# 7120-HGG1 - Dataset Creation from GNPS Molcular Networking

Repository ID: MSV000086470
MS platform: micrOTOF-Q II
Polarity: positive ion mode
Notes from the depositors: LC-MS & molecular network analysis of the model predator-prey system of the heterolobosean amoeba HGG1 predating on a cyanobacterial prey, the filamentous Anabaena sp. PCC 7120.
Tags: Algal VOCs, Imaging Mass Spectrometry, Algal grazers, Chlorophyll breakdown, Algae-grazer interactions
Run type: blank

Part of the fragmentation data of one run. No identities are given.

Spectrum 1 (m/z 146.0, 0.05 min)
peakList = {95.0: 118, 108.5: 244, 115.0: 183, 116.0: 261, 116.9: 184, 117.5: 183, 124.0: 999, 125.0: 388, 125.5: 208, 134.9: 221}

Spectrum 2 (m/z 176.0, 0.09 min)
peakList = {95.0: 226, 99.5: 109, 101.0: 160, 107.0: 118, 108.5: 345, 116.0: 822, 117.5: 999, 125.0: 862, 126.5: 150, 146.0: 286}

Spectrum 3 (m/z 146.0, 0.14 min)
peakList = {108.5: 123, 115.0: 147, 116.5: 175, 122.0: 137, 124.0: 999, 124.5: 127, 125.0: 262, 125.5: 205, 126.0: 125, 134.9: 177}

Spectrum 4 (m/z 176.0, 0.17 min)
peakList = {95.0: 221, 101.0: 141, 104.0: 212, 108.5: 476, 116.0: 999, 117.5: 866, 118.5: 98, 125.0: 673, 126.5: 200, 146.0: 233}

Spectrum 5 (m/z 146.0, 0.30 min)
peakList = {86.0: 87, 95.0: 319, 104.0: 218, 107.0: 177, 108.5: 267, 116.0: 999, 117.5: 574, 124.0: 286, 125.0: 992, 146.0: 84}

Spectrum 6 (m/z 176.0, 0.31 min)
peakList = {95.0: 152, 99.5: 162, 107.0: 174, 108.5: 588, 116.0: 964, 117.5: 999, 118.5: 102, 125.0: 621, 126.5: 137, 146.0: 337}

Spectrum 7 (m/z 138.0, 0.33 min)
peakList = {86.0: 200, 95.0: 452, 100.5: 147, 104.0: 309, 108.0: 148, 108.5: 376, 116.0: 809, 117.5: 999, 125.0: 576, 126.5: 219}

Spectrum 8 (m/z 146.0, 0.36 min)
peakList = {95.0: 295, 104.0: 191, 108.5: 249, 116.0: 999, 117.0: 158, 117.5: 647, 124.0: 322, 125.0: 702, 126.5: 144, 134.9: 122}

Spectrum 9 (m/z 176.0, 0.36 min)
peakList = {95.0: 131, 99.5: 129, 104.0: 92, 107.0: 173, 108.5: 526, 116.0: 999, 117.5: 904, 125.0: 630, 126.5: 119, 146.0: 344}

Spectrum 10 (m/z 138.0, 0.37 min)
peakList = {95.0: 399, 100.5: 223, 104.0: 296, 108.0: 244, 108.5: 537, 109.5: 198, 116.0: 959, 117.5: 999, 125.0: 875, 130.5: 232}

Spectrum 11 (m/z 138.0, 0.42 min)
peakList = {95.0: 422, 104.0: 380, 108.0: 363, 108.5: 406, 116.0: 953, 117.5: 999, 118.0: 184, 125.0: 848, 126.5: 251, 130.5: 183}

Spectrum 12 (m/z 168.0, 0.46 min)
peakList = {100.5: 363, 108.0: 999, 108.5: 151, 109.0: 247, 109.5: 257, 117.0: 133, 130.5: 398, 138.0: 522, 138.5: 171, 139.0: 150}

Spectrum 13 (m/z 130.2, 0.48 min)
peakList = {91.5: 143, 100.0: 123, 100.5: 185, 108.0: 283, 108.5: 68, 109.0: 147, 109.5: 137, 117.5: 92, 130.2: 999, 130.5: 131}

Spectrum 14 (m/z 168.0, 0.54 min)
peakList = {100.5: 364, 108.0: 999, 108.5: 168, 109.0: 204, 109.5: 225, 117.0: 153, 130.5: 368, 138.0: 483, 138.5: 151, 139.0: 171}

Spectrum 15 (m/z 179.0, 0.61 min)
peakList = {101.0: 999, 109.5: 81, 116.0: 132, 117.0: 141, 117.5: 173, 118.5: 170, 119.5: 94, 125.0: 134, 126.0: 170, 139.0: 84}

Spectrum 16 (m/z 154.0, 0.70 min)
peakList = {79.0: 999, 101.0: 49, 109.0: 37, 110.0: 64, 118.0: 83, 121.0: 30, 123.0: 264, 124.0: 29, 132.0: 176, 141.0: 56}

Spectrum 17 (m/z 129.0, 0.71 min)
peakList = {99.5: 267, 100.5: 263, 101.0: 284, 102.0: 353, 108.0: 999, 109.0: 323, 109.5: 344, 110.0: 370, 116.0: 340, 125.0: 271}

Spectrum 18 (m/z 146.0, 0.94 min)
peakList = {95.0: 92, 106.0: 97, 115.0: 187, 116.0: 328, 116.5: 212, 117.5: 300, 124.0: 999, 125.0: 447, 125.5: 96, 134.9: 304}

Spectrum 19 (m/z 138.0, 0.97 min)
peakList = {95.0: 479, 100.0: 372, 108.0: 545, 108.5: 284, 109.0: 390, 116.0: 657, 117.5: 999, 118.0: 753, 125.0: 447, 131.5: 527}

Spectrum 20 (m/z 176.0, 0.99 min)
peakList = {95.0: 168, 101.0: 135, 104.0: 131, 107.0: 109, 108.5: 441, 116.0: 887, 117.5: 999, 125.0: 806, 126.5: 166, 146.0: 341}

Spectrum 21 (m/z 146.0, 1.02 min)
peakList = {104.0: 130, 107.0: 117, 116.0: 358, 116.5: 141, 116.9: 144, 117.5: 219, 124.0: 999, 125.0: 386, 134.9: 137, 146.0: 122}

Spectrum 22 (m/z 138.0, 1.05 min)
peakList = {100.0: 319, 108.0: 683, 109.0: 449, 116.0: 630, 117.5: 999, 118.0: 963, 125.0: 800, 126.5: 334, 131.5: 572, 138.0: 316}

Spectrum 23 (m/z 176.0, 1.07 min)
peakList = {95.0: 136, 99.5: 104, 101.0: 120, 108.5: 465, 116.0: 881, 117.5: 999, 125.0: 751, 126.0: 85, 126.5: 145, 146.0: 236}

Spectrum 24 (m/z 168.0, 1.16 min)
peakList = {100.5: 318, 108.0: 999, 108.5: 196, 109.0: 206, 109.5: 221, 117.0: 124, 130.5: 359, 138.0: 537, 138.5: 146, 139.0: 159}

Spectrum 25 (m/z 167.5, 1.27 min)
peakList = {100.5: 315, 108.0: 999, 108.5: 142, 109.0: 174, 109.5: 240, 110.5: 116, 117.0: 170, 130.5: 355, 138.0: 416, 139.0: 123}

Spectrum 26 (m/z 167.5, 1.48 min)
peakList = {100.5: 244, 108.0: 999, 108.5: 138, 109.0: 229, 109.5: 249, 117.0: 180, 130.5: 319, 131.5: 114, 138.0: 560, 139.0: 151}

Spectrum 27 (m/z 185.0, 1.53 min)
peakList = {115.0: 121, 116.5: 230, 124.0: 999, 124.5: 122, 125.5: 130, 134.9: 216, 145.0: 333, 146.5: 105, 152.9: 125, 154.0: 200}

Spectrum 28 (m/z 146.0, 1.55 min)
peakList = {95.0: 221, 104.0: 116, 108.5: 359, 116.0: 439, 117.5: 576, 124.0: 999, 125.0: 348, 125.5: 233, 126.5: 122, 134.9: 236}

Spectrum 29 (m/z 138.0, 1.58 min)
peakList = {95.0: 219, 100.5: 198, 104.0: 265, 108.5: 227, 109.0: 284, 109.5: 209, 116.0: 451, 117.5: 999, 125.0: 420, 126.5: 202}

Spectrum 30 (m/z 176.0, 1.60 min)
peakList = {95.0: 130, 99.5: 134, 101.0: 136, 104.0: 113, 108.5: 405, 116.0: 957, 117.5: 999, 125.0: 802, 126.5: 156, 146.0: 351}

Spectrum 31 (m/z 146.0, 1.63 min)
peakList = {104.0: 137, 108.5: 115, 115.0: 133, 116.0: 326, 116.5: 167, 116.9: 104, 117.5: 205, 124.0: 999, 125.0: 345, 134.9: 180}

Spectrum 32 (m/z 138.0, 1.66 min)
peakList = {95.0: 453, 99.5: 290, 100.5: 371, 102.0: 327, 108.0: 423, 108.5: 484, 116.0: 938, 117.5: 999, 118.0: 287, 125.0: 665}

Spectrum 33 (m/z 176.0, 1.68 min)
peakList = {95.0: 135, 99.5: 113, 104.0: 130, 107.0: 138, 108.5: 424, 116.0: 999, 117.5: 953, 125.0: 626, 126.5: 158, 146.0: 347}

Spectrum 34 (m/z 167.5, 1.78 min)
peakList = {99.0: 108, 100.5: 339, 108.0: 999, 109.0: 198, 109.5: 298, 117.0: 213, 130.5: 467, 138.0: 448, 138.5: 116, 139.0: 161}

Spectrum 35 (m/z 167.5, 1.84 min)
peakList = {100.5: 360, 108.0: 999, 108.5: 180, 109.0: 241, 109.5: 291, 117.0: 242, 130.5: 405, 138.0: 648, 138.5: 130, 139.0: 155}

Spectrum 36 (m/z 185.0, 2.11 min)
peakList = {115.0: 140, 116.5: 203, 124.0: 999, 125.0: 118, 125.5: 136, 134.9: 274, 145.0: 351, 146.5: 152, 152.9: 145, 154.0: 207}

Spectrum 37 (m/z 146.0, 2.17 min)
peakList = {95.0: 281, 104.0: 185, 115.0: 130, 116.0: 608, 116.5: 188, 116.9: 174, 117.5: 532, 124.0: 999, 125.0: 245, 134.9: 284}

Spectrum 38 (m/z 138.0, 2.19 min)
peakList = {95.0: 361, 100.5: 312, 104.0: 286, 108.0: 348, 108.5: 492, 116.0: 513, 117.5: 999, 118.0: 229, 125.0: 394, 130.5: 288}

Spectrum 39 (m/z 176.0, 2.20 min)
peakList = {95.0: 111, 101.0: 146, 104.0: 184, 107.0: 137, 108.5: 531, 116.0: 999, 117.5: 989, 125.0: 849, 126.5: 167, 146.0: 294}

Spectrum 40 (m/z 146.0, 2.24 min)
peakList = {108.5: 95, 115.0: 91, 116.0: 399, 116.5: 149, 116.9: 90, 117.5: 282, 124.0: 999, 125.0: 246, 134.9: 131, 146.0: 83}

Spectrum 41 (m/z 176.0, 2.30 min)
peakList = {95.0: 197, 101.0: 185, 104.0: 139, 107.0: 117, 108.5: 534, 116.0: 999, 117.5: 962, 125.0: 788, 126.5: 161, 146.0: 363}

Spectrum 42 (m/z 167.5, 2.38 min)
peakList = {100.5: 401, 108.0: 999, 108.5: 216, 109.0: 216, 109.5: 310, 117.0: 143, 130.5: 377, 138.0: 583, 138.5: 162, 139.0: 161}

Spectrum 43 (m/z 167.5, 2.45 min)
peakList = {100.5: 333, 108.0: 999, 108.5: 181, 109.0: 210, 109.5: 427, 117.0: 164, 130.5: 398, 138.0: 690, 138.5: 141, 139.0: 140}

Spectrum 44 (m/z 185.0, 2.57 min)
peakList = {115.0: 138, 116.5: 241, 124.0: 999, 125.0: 112, 134.9: 206, 145.0: 400, 146.5: 154, 152.9: 118, 154.0: 205, 169.0: 131}

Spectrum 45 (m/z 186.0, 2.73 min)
peakList = {115.0: 166, 116.5: 171, 124.0: 999, 125.0: 200, 125.5: 116, 134.9: 257, 145.0: 292, 146.0: 132, 146.5: 132, 154.0: 230}

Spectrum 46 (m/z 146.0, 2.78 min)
peakList = {104.0: 144, 108.5: 170, 116.0: 485, 116.5: 169, 116.9: 153, 117.5: 368, 124.0: 999, 125.0: 597, 125.5: 95, 134.9: 336}

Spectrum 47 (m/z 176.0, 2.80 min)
peakList = {95.0: 130, 101.0: 148, 104.0: 132, 108.5: 346, 116.0: 999, 117.5: 945, 118.5: 134, 125.0: 687, 126.5: 170, 146.0: 341}

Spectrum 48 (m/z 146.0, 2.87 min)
peakList = {95.0: 342, 104.0: 213, 108.5: 378, 116.0: 804, 116.5: 283, 116.9: 197, 117.5: 581, 124.0: 999, 125.0: 820, 134.9: 550}

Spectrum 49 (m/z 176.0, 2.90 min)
peakList = {95.0: 139, 101.0: 204, 104.0: 121, 107.0: 137, 108.5: 469, 116.0: 999, 117.5: 988, 125.0: 818, 126.5: 133, 146.0: 364}

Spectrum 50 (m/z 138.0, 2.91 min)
peakList = {95.0: 244, 100.5: 308, 104.0: 314, 108.0: 272, 108.5: 432, 116.0: 788, 117.5: 788, 118.0: 217, 125.0: 999, 131.5: 207}

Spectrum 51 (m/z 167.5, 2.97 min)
peakList = {100.5: 487, 101.5: 105, 108.0: 999, 108.5: 135, 109.0: 131, 109.5: 400, 130.5: 434, 138.0: 573, 138.5: 155, 139.0: 150}

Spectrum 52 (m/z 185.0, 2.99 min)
peakList = {116.5: 244, 124.0: 999, 124.5: 137, 125.0: 134, 125.5: 150, 134.9: 210, 145.0: 337, 146.0: 116, 152.9: 134, 154.0: 177}

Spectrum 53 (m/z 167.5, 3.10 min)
peakList = {100.5: 176, 108.0: 999, 108.5: 135, 109.0: 211, 109.5: 187, 117.0: 142, 119.5: 97, 130.5: 362, 138.0: 696, 138.5: 145}

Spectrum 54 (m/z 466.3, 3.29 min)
peakList = {227.2: 96, 319.2: 188, 337.3: 546, 338.3: 130, 412.3: 999, 413.3: 234, 430.3: 413, 431.3: 103, 448.3: 127, 466.3: 126}

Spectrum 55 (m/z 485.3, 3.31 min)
peakList = {319.2: 152, 320.2: 98, 337.3: 415, 338.3: 104, 412.3: 999, 413.3: 299, 430.3: 315, 448.3: 204, 466.3: 325, 485.3: 229}

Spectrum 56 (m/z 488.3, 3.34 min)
peakList = {227.1: 48, 319.2: 29, 337.3: 83, 338.3: 46, 412.3: 109, 413.3: 92, 470.3: 48, 485.3: 85, 485.8: 113, 488.3: 999}

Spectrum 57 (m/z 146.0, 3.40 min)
peakList = {86.0: 256, 95.0: 369, 108.5: 394, 115.0: 229, 116.0: 999, 116.5: 238, 117.5: 573, 124.0: 913, 125.0: 836, 134.9: 451}

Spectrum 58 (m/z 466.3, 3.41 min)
peakList = {158.1: 189, 209.1: 290, 227.1: 300, 319.2: 308, 337.3: 834, 412.3: 999, 413.3: 353, 430.3: 594, 448.3: 209, 466.3: 228}

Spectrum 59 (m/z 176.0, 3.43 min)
peakList = {95.0: 169, 101.0: 219, 104.0: 147, 107.0: 132, 108.5: 492, 116.0: 945, 117.5: 999, 125.0: 849, 126.5: 270, 146.0: 368}

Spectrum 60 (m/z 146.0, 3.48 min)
peakList = {95.0: 128, 104.0: 176, 116.0: 999, 116.5: 307, 117.5: 384, 118.5: 146, 124.0: 735, 125.0: 492, 134.9: 141, 135.5: 128}

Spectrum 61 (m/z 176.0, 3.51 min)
peakList = {95.0: 112, 99.5: 102, 101.0: 122, 107.0: 127, 108.5: 489, 116.0: 826, 117.5: 999, 125.0: 745, 126.5: 156, 146.0: 222}

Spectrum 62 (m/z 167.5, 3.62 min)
peakList = {100.5: 344, 101.5: 94, 108.0: 999, 108.5: 230, 109.0: 247, 109.5: 248, 117.0: 246, 130.5: 491, 138.0: 636, 139.0: 130}

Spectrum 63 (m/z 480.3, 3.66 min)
peakList = {172.1: 171, 209.1: 126, 319.2: 245, 337.3: 612, 338.3: 110, 426.3: 999, 427.3: 216, 444.3: 437, 445.3: 190, 462.3: 108}

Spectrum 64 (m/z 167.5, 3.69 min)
peakList = {100.5: 325, 101.5: 102, 108.0: 999, 108.5: 124, 109.0: 136, 109.5: 252, 117.0: 141, 119.5: 100, 130.5: 489, 138.0: 572}

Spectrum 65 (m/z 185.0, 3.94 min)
peakList = {115.0: 86, 116.5: 174, 124.0: 999, 125.0: 111, 134.9: 131, 145.0: 254, 146.5: 113, 152.9: 135, 154.0: 214, 169.0: 80}

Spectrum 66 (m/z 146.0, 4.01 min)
peakList = {95.0: 289, 116.0: 999, 116.5: 432, 117.5: 388, 118.5: 267, 122.0: 391, 124.0: 977, 125.0: 599, 129.0: 279, 134.9: 289}

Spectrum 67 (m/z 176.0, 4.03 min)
peakList = {95.0: 150, 101.0: 172, 104.0: 122, 107.0: 126, 108.5: 453, 116.0: 950, 117.5: 999, 125.0: 724, 126.5: 231, 146.0: 368}

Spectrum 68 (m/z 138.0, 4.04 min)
peakList = {95.0: 244, 104.0: 107, 108.0: 151, 108.5: 241, 116.0: 657, 117.5: 580, 118.5: 92, 125.0: 999, 126.0: 82, 130.5: 118}

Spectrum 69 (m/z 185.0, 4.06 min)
peakList = {115.0: 115, 116.5: 156, 124.0: 999, 125.0: 131, 133.0: 119, 134.9: 187, 145.0: 410, 146.5: 149, 154.0: 147, 155.0: 118}

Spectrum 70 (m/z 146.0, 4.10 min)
peakList = {95.0: 242, 104.0: 300, 108.5: 595, 116.0: 849, 116.5: 460, 117.5: 727, 122.0: 257, 124.0: 802, 125.0: 999, 134.9: 291}

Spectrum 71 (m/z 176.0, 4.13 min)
peakList = {95.0: 140, 101.0: 173, 107.0: 121, 108.5: 330, 116.0: 862, 117.5: 999, 118.5: 102, 125.0: 761, 126.5: 142, 146.0: 304}

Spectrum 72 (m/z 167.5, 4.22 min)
peakList = {100.5: 249, 108.0: 999, 109.0: 171, 109.5: 268, 117.0: 192, 119.5: 92, 130.5: 294, 138.0: 508, 138.5: 120, 139.0: 166}

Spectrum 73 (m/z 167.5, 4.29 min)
peakList = {99.0: 119, 100.5: 455, 108.0: 999, 108.5: 154, 109.0: 156, 109.5: 339, 117.0: 216, 130.5: 554, 138.0: 626, 139.0: 211}

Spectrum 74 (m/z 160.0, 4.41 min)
peakList = {79.0: 999, 80.0: 251, 81.0: 896, 120.0: 20}

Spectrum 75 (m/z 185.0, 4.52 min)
peakList = {115.0: 132, 116.5: 213, 124.0: 999, 125.0: 99, 125.5: 154, 134.9: 195, 137.5: 102, 145.0: 466, 146.5: 168, 154.0: 197}

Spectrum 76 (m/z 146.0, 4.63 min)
peakList = {95.0: 328, 104.0: 255, 115.0: 344, 116.0: 999, 117.5: 615, 122.0: 247, 124.0: 764, 125.0: 782, 126.0: 183, 134.9: 177}

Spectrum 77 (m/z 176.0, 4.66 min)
peakList = {95.0: 104, 99.5: 105, 101.0: 190, 107.0: 102, 108.5: 447, 116.0: 770, 117.5: 999, 125.0: 768, 126.5: 165, 146.0: 305}

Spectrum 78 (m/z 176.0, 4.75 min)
peakList = {95.0: 182, 101.0: 245, 104.0: 150, 107.0: 138, 108.5: 505, 116.0: 972, 117.5: 999, 125.0: 936, 126.5: 170, 146.0: 458}

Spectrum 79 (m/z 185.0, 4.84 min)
peakList = {115.0: 169, 116.5: 188, 124.0: 999, 134.9: 238, 145.0: 375, 146.0: 149, 146.5: 195, 152.9: 150, 154.0: 232, 155.0: 136}

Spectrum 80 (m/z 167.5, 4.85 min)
peakList = {100.5: 438, 108.0: 999, 108.5: 166, 109.0: 214, 109.5: 282, 117.0: 140, 130.5: 490, 131.5: 97, 138.0: 780, 138.5: 177}

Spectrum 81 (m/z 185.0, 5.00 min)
peakList = {106.0: 107, 115.0: 215, 116.5: 250, 124.0: 999, 125.0: 185, 125.5: 177, 134.9: 152, 145.0: 426, 146.5: 122, 155.0: 170}

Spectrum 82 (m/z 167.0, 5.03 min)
peakList = {100.5: 336, 108.0: 999, 108.5: 115, 109.0: 247, 109.5: 237, 124.0: 80, 130.5: 354, 138.0: 563, 138.5: 144, 139.0: 129}

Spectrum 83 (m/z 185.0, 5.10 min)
peakList = {115.0: 108, 116.5: 266, 124.0: 999, 125.0: 111, 134.9: 189, 145.0: 337, 146.5: 100, 154.5: 119, 155.0: 279, 156.0: 130}

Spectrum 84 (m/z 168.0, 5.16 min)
peakList = {100.5: 461, 108.0: 999, 108.5: 355, 109.0: 349, 109.5: 421, 119.5: 181, 130.5: 421, 138.0: 462, 138.5: 224, 139.0: 210}

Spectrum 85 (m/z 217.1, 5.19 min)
peakList = {108.5: 206, 116.0: 999, 116.5: 111, 117.0: 130, 117.5: 579, 118.5: 127, 125.0: 931, 126.0: 150, 146.0: 942, 147.0: 248}

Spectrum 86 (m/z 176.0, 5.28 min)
peakList = {95.0: 172, 101.0: 193, 104.0: 99, 107.0: 123, 108.5: 327, 116.0: 879, 117.5: 999, 125.0: 662, 126.5: 143, 146.0: 161}

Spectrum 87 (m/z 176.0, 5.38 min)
peakList = {95.0: 167, 99.5: 156, 101.0: 340, 107.0: 110, 108.5: 281, 116.0: 934, 117.5: 999, 125.0: 699, 126.5: 225, 146.0: 348}

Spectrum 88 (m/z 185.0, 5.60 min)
peakList = {116.0: 189, 116.5: 195, 124.0: 999, 125.0: 481, 125.5: 135, 134.0: 303, 145.0: 298, 146.0: 128, 154.0: 317, 155.0: 601}

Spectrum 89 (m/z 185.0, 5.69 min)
peakList = {123.5: 279, 124.0: 999, 125.0: 328, 134.0: 450, 136.9: 231, 145.0: 341, 146.5: 234, 154.0: 547, 155.0: 808, 156.0: 401}

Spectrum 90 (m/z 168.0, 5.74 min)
peakList = {100.5: 500, 108.0: 999, 108.5: 222, 109.0: 168, 109.5: 351, 110.0: 107, 117.0: 98, 130.5: 351, 138.0: 623, 139.0: 98}

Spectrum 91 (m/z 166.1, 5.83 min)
peakList = {100.0: 197, 100.5: 490, 108.0: 999, 109.5: 219, 117.0: 169, 124.1: 208, 129.0: 124, 130.5: 635, 138.0: 520, 138.5: 194}

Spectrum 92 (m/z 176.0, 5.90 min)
peakList = {95.0: 127, 101.0: 247, 104.0: 94, 108.5: 334, 116.0: 601, 117.5: 999, 118.5: 105, 125.0: 725, 126.5: 159, 146.0: 307}

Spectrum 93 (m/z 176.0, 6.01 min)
peakList = {95.0: 102, 101.0: 506, 107.0: 111, 108.5: 386, 116.0: 849, 117.5: 999, 125.0: 692, 126.0: 146, 126.5: 149, 146.0: 347}

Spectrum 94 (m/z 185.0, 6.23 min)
peakList = {123.5: 245, 124.0: 440, 125.0: 397, 126.0: 277, 134.0: 477, 136.9: 233, 154.0: 772, 155.0: 999, 156.0: 261, 163.9: 265}

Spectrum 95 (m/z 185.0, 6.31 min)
peakList = {78.0: 185, 116.0: 174, 124.0: 559, 125.0: 321, 126.0: 185, 134.0: 324, 135.0: 188, 154.0: 794, 155.0: 999, 156.0: 315}

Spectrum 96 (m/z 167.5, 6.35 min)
peakList = {100.5: 262, 101.0: 183, 108.0: 999, 109.0: 298, 109.5: 361, 119.5: 160, 124.1: 347, 130.5: 479, 138.0: 574, 139.0: 212}

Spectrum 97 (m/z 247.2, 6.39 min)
peakList = {107.1: 160, 124.1: 999, 125.1: 46, 148.1: 80, 165.1: 44, 169.1: 49, 201.1: 56, 211.1: 56, 245.2: 40, 247.2: 158}

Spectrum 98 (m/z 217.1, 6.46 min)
peakList = {90.5: 191, 108.5: 208, 116.0: 777, 117.0: 159, 117.5: 639, 125.0: 999, 126.0: 184, 126.5: 227, 146.0: 998, 147.0: 281}

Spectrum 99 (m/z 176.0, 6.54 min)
peakList = {95.0: 142, 101.0: 999, 108.5: 445, 116.0: 735, 117.0: 108, 117.5: 788, 118.5: 159, 125.0: 443, 126.5: 132, 146.0: 231}

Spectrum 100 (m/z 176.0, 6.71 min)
peakList = {101.0: 999, 107.0: 100, 108.5: 146, 116.0: 460, 117.0: 100, 117.5: 543, 125.0: 265, 127.5: 76, 137.0: 96, 146.0: 126}

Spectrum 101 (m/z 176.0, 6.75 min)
peakList = {95.0: 86, 101.0: 999, 104.0: 100, 116.0: 293, 117.5: 131, 118.5: 60, 125.0: 269, 138.5: 61, 146.0: 103, 174.1: 85}

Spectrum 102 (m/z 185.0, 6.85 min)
peakList = {116.5: 160, 125.0: 373, 126.0: 220, 134.0: 757, 135.0: 284, 154.0: 729, 155.0: 999, 155.5: 214, 156.0: 225, 164.0: 260}

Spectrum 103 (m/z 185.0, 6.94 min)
peakList = {123.5: 245, 125.0: 338, 134.0: 486, 135.0: 383, 136.9: 146, 137.9: 160, 154.0: 750, 155.0: 999, 155.5: 149, 171.0: 230}

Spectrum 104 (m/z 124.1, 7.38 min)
peakList = {84.1: 52, 107.1: 143, 122.1: 69, 124.1: 999}

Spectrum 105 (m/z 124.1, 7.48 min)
peakList = {82.1: 49, 83.0: 123, 107.1: 47, 124.1: 999}

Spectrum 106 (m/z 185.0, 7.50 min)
peakList = {125.0: 406, 126.0: 396, 134.0: 420, 135.0: 149, 137.9: 184, 146.0: 139, 154.0: 578, 155.0: 999, 156.0: 340, 156.9: 110}

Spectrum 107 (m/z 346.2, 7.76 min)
peakList = {95.1: 46, 109.1: 188, 123.1: 237, 137.1: 89, 168.0: 902, 169.0: 50, 170.0: 45, 208.0: 194, 234.0: 57, 346.2: 999}

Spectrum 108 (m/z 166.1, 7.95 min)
peakList = {108.0: 44, 124.1: 999, 125.1: 79, 134.0: 141, 148.1: 123, 149.1: 67, 150.1: 65, 154.0: 69, 156.5: 64, 166.1: 198}

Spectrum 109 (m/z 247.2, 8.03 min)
peakList = {124.1: 999, 125.1: 128, 148.1: 225, 165.1: 43, 189.1: 52, 206.1: 62, 247.2: 117}

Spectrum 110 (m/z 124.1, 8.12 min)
peakList = {83.1: 24, 97.1: 29, 107.0: 49, 108.0: 28, 124.1: 999}

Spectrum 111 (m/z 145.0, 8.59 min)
peakList = {85.0: 46, 103.9: 195, 122.0: 999, 124.0: 486, 132.0: 65, 134.0: 95, 145.0: 114}

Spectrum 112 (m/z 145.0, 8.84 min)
peakList = {104.0: 128, 122.0: 999, 124.0: 578, 132.0: 163, 134.0: 61}

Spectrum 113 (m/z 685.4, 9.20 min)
peakList = {309.1: 24, 495.2: 21, 496.2: 29, 497.2: 42, 552.3: 24, 553.3: 18, 609.4: 40, 626.5: 25, 665.4: 21, 685.4: 999}

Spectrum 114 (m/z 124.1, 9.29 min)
peakList = {122.1: 33, 124.0: 52, 124.1: 999}

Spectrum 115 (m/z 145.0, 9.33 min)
peakList = {103.9: 91, 105.9: 138, 122.0: 999, 123.0: 51, 124.0: 210, 131.9: 250, 133.9: 47, 145.0: 77}

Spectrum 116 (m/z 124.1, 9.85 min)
peakList = {83.0: 29, 93.0: 37, 107.0: 118, 124.1: 999}

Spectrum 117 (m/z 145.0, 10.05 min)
peakList = {103.9: 154, 105.9: 96, 122.0: 999, 124.0: 185, 132.0: 127, 134.0: 70}

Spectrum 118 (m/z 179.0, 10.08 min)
peakList = {100.1: 102, 101.0: 999, 101.1: 161, 134.1: 70, 138.1: 109, 162.1: 179, 177.1: 155, 179.1: 74}
